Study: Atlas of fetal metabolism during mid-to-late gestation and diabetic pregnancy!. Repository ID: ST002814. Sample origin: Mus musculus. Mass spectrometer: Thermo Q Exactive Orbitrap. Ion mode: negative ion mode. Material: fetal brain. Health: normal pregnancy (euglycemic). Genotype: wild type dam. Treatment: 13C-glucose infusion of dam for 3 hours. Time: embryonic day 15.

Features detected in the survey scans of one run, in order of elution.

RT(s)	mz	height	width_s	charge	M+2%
261	92.0454	5.4e4	29	-	-
261	339.0485	5.4e4	16	-	-
261	174.0391	5.4e4	57	-	-
261	111.0067	4.6e4	35	-	-
261	293.0502	4.0e4	16	-	-
261	197.0040	3.6e4	29	-	-
261	94.0484	3.4e4	25	-	-
261	90.0140	3.1e4	29	-	-
261	166.0600	2.7e4	130	-	-
261	343.0616	2.7e4	70	-	-
264	374.1549	1.6e5	19	1	-
264	130.0687	1.0e5	32	-	-
264	181.0159	7.0e4	19	-	-
264	451.1448	4.5e4	13	-	-
264	291.0881	2.9e4	13	-	-
264	151.9506	2.9e4	29	-	-
264	304.0509	2.8e4	26	-	-
264	136.0266	2.8e4	26	-	-
264	342.0119	2.3e4	16	-	-
264	166.0644	2.1e4	145	-	-
264	249.0799	1.9e4	41	-	-
268	207.0759	1.2e5	26	-	-
268	92.0366	9.9e4	42	-	-
268	169.0161	4.8e4	19	-	-
268	325.9659	4.5e4	26	-	-
268	184.0710	4.2e4	32	-	-
268	324.1646	3.8e4	22	-	-
268	182.9454	3.4e4	76	-	-
268	99.0062	3.4e4	22	-	-
268	130.0753	3.3e4	22	-	-
268	197.0205	3.1e4	32	-	-
268	196.0713	3.1e4	32	-	-
268	130.0941	3.0e4	26	-	-
268	375.1129	2.7e4	16	-	-
268	240.1422	1.8e4	111	-	-
271	89.0347	1.2e5	22	-	-
271	182.9875	1.1e5	98	-	-
271	182.9542	9.5e4	198	-	-
271	131.0437	5.4e4	32	-	-
271	173.9825	3.5e4	29	-	-
